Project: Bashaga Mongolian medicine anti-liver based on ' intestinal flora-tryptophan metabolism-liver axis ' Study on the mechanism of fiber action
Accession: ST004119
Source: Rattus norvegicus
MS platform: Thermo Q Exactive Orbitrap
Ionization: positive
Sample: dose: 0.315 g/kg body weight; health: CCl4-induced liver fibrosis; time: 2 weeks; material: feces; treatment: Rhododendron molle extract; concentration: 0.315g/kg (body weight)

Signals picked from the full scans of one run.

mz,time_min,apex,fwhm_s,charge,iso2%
582.3423,6.40,1.6e6,9,1,-
439.3565,6.40,1.4e6,13,1,-
616.4261,6.40,9.7e5,13,1,-
575.4887,6.40,8.6e5,9,1,-
527.3848,6.40,8.5e5,9,-,-
353.2473,6.40,7.1e5,11,-,-
488.2304,6.40,5.2e5,9,-,-
505.4109,6.40,3.6e5,11,-,-
152.9949,6.40,3.4e5,86,-,-
528.3165,6.40,3.3e5,28,-,-
305.2475,6.40,2.3e5,17,-,-
364.2327,6.40,2.2e5,30,-,-
417.2996,6.40,2.1e5,11,-,-
155.9936,6.40,1.9e5,17,-,-
427.3537,6.44,2.0e6,17,1,-
452.4208,6.44,1.9e6,11,1,-
330.3364,6.44,1.2e6,9,-,-
162.0550,6.44,1.0e6,13,-,-
208.0604,6.44,9.9e5,13,-,-
620.3186,6.44,8.4e5,11,1,-
580.3266,6.44,5.3e5,13,-,-
457.2545,6.44,4.5e5,17,-,-
421.3458,6.44,3.8e5,13,-,-
190.0500,6.44,3.7e5,15,-,-
146.0601,6.48,1.6e6,13,-,-
390.3211,6.48,1.3e6,15,1,-
437.1933,6.48,1.0e6,11,1,-
615.3636,6.48,7.4e5,9,-,-
432.2379,6.48,4.8e5,9,-,-
389.3162,6.48,4.4e5,22,-,-
191.1067,6.48,2.3e5,28,-,-
111.9847,6.48,2.2e5,24,-,-
311.2215,6.48,2.2e5,24,-,-
440.4211,6.48,2.1e5,13,-,-
383.2944,6.48,1.9e5,9,-,-
445.3675,6.48,1.9e5,13,-,-
499.3393,6.51,6.5e5,15,-,-
165.0911,6.51,5.1e5,13,-,-
347.2215,6.51,4.8e5,9,-,-
401.3051,6.51,3.6e5,9,-,-
353.3525,6.51,3.4e5,11,-,-
452.3237,6.51,3.2e5,11,-,-
153.0110,6.51,2.4e5,88,-,-
333.2423,6.51,2.2e5,11,-,-
323.2576,6.51,2.0e5,11,-,-
144.0656,6.55,2.4e5,13,-,-
424.3420,6.59,2.0e6,9,-,-
448.3245,6.59,1.8e6,9,1,-
445.3042,6.59,1.5e6,15,1,-
630.4053,6.59,8.0e5,15,1,-
411.2891,6.59,7.8e5,11,1,-
268.2998,6.59,7.1e5,11,-,-
272.2406,6.59,5.1e5,13,-,-
403.2475,6.59,4.6e5,11,-,-
200.2274,6.59,3.9e5,37,-,-
401.2686,6.59,3.8e5,9,-,-
473.3622,6.59,3.2e5,28,-,-
281.2949,6.59,2.9e5,11,-,-
443.2406,6.59,2.7e5,9,-,-
390.2721,6.59,2.5e5,9,-,-
251.2005,6.59,2.2e5,37,-,-
349.3211,6.59,1.9e5,11,-,-
112.5198,6.59,1.9e5,17,-,-
395.3307,6.62,2.0e6,15,1,-
219.1379,6.62,1.9e6,15,1,-
485.3257,6.62,1.4e6,9,1,-
409.3102,6.62,1.1e6,19,1,-
295.1904,6.62,9.9e5,9,-,-
399.3256,6.62,9.5e5,11,-,-
482.3630,6.62,8.4e5,9,-,-
227.1794,6.62,7.0e5,9,-,-
417.3362,6.62,6.9e5,9,-,-
341.2475,6.62,5.6e5,17,-,-
488.3174,6.62,5.2e5,9,-,-
599.3915,6.62,5.0e5,9,-,-
447.3201,6.62,4.4e5,11,-,-
335.2194,6.62,4.2e5,28,-,-
109.5220,6.62,4.1e5,61,-,-
345.2425,6.62,3.6e5,15,-,-
488.3731,6.62,3.3e5,11,-,-
397.2735,6.62,3.3e5,11,-,-
242.2841,6.62,3.2e5,17,-,-
327.2316,6.62,2.9e5,13,-,-
317.6797,6.62,2.6e5,15,-,-
217.1223,6.62,2.5e5,11,-,-
407.2947,6.62,2.4e5,26,-,-
700.4103,6.62,2.4e5,22,-,-
296.2301,6.62,2.2e5,41,-,-
431.3518,6.62,2.0e5,30,-,-
337.2348,6.66,1.9e6,17,-,-
314.3051,6.66,1.8e6,13,1,-
207.1379,6.66,6.5e5,19,-,-
445.2780,6.66,5.9e5,11,-,-
207.1744,6.66,4.9e5,33,-,-
385.3101,6.66,2.4e5,9,-,-
455.3509,6.70,1.4e6,11,1,-
542.3165,6.70,1.2e6,13,-,-
399.2893,6.70,8.8e5,11,-,-
612.3221,6.70,3.7e5,15,-,-
200.2468,6.70,3.5e5,37,-,-
325.2734,6.70,3.2e5,9,-,-
225.1484,6.70,3.0e5,15,-,-
774.4110,6.70,2.6e5,22,-,-
461.3636,6.73,2.4e6,15,1,-
356.2663,6.73,2.3e6,15,-,-
247.1692,6.73,2.0e6,15,-,-
300.2894,6.73,1.6e6,9,-,-
187.1482,6.73,1.2e6,13,1,-
377.3200,6.73,1.2e6,15,1,-
251.1639,6.73,1.1e6,11,-,-
462.2585,6.73,1.0e6,11,1,-
517.3502,6.73,8.2e5,77,-,-
422.2657,6.73,7.8e5,11,1,-
452.2768,6.73,6.3e5,13,-,-
358.3313,6.73,5.8e5,9,-,-
231.1744,6.73,5.3e5,24,-,-
235.1328,6.73,5.3e5,19,-,-
335.1849,6.73,4.5e5,6,-,-
359.2579,6.73,4.3e5,15,-,-
317.1744,6.73,4.3e5,9,-,-
513.3189,6.73,2.6e5,28,-,-
491.2985,6.73,2.5e5,22,-,-
563.3554,6.73,2.0e5,39,-,-
417.2997,6.73,1.9e5,13,-,-
267.2316,6.73,1.9e5,11,-,-
551.3590,6.73,1.9e5,9,-,-
284.2946,6.77,2.4e6,9,-,-
495.3081,6.77,2.4e6,9,1,-
233.1535,6.77,2.0e6,11,1,-
494.3239,6.77,2.0e6,9,1,-
408.3110,6.77,1.2e6,9,-,-
105.0339,6.77,7.7e5,9,-,-
666.4624,6.77,6.0e5,11,-,-
231.1379,6.77,5.2e5,13,-,-
265.1797,6.77,4.4e5,11,-,-
529.3510,6.77,3.6e5,28,-,-
343.2632,6.77,3.5e5,22,-,-
259.1690,6.77,3.1e5,13,-,-
205.1223,6.77,2.9e5,19,-,-
493.3143,6.77,2.9e5,46,-,-
313.2162,6.77,2.7e5,13,-,-
245.1535,6.77,2.5e5,15,-,-
517.3138,6.77,2.4e5,39,-,-
415.2844,6.77,2.4e5,17,-,-
273.1846,6.77,1.9e5,15,-,-
317.2108,6.77,1.9e5,39,-,-
401.3419,6.80,1.2e6,22,1,-
346.3103,6.80,2.6e5,9,-,-
326.3779,6.84,1.6e6,11,-,-
249.1847,6.84,7.6e5,15,-,-
311.6979,6.84,4.8e5,17,-,-
468.2595,6.84,2.8e5,13,-,-
444.3686,6.87,1.1e6,7,-,-
411.2890,6.87,9.4e5,9,-,-
419.3518,6.87,7.1e5,9,-,-
516.4411,6.87,6.6e5,9,-,-
353.2474,6.87,6.5e5,11,-,-
367.3356,6.87,2.8e5,24,-,-
429.3728,6.87,2.8e5,30,-,-
631.3583,6.87,2.2e5,33,-,-
661.4316,6.87,2.1e5,17,-,-
156.9907,6.91,1.1e6,84,-,-
387.3255,6.91,1.0e6,9,-,-
230.0633,6.91,7.0e5,9,-,-
478.2930,6.91,6.1e5,9,-,-
463.3413,6.91,6.1e5,13,-,-
209.1899,6.91,5.6e5,6,-,-
369.3150,6.91,5.1e5,11,-,-
227.2004,6.91,4.1e5,9,-,-
371.3669,6.91,3.8e5,20,-,-
200.2471,6.91,3.8e5,17,-,-
113.0170,6.91,3.7e5,78,-,-
244.2270,6.91,2.7e5,43,-,-
184.0030,6.91,2.7e5,45,-,-
313.2735,6.91,2.6e5,17,-,-
146.9804,6.91,2.5e5,78,-,-
220.1543,6.91,2.3e5,54,-,-
195.9936,6.91,1.9e5,45,-,-
400.3419,6.95,2.6e6,9,-,-
415.2112,6.95,2.0e6,13,1,-
300.3259,6.95,1.9e6,13,1,-
191.1794,6.95,1.1e6,11,-,-
437.1932,6.95,1.0e6,15,1,-
325.2371,6.95,9.6e5,9,-,-
181.0144,6.95,9.2e5,63,-,-
327.2678,6.95,4.8e5,11,-,-
158.9861,6.95,4.7e5,58,-,-
223.9883,6.95,4.1e5,82,-,-
467.2772,6.95,4.1e5,15,-,-
409.2950,6.95,4.0e5,32,-,-
259.2054,6.95,3.8e5,15,-,-
205.1951,6.95,3.3e5,15,-,-
309.2421,6.95,3.2e5,11,-,-
449.2662,6.95,2.9e5,11,-,-
111.5412,6.95,2.4e5,33,-,-
449.3250,6.95,2.4e5,9,-,-
467.3143,6.95,2.3e5,30,-,-
463.3776,6.95,2.2e5,15,-,-
201.9757,6.95,2.1e5,48,-,-
278.2195,6.95,2.1e5,39,-,-
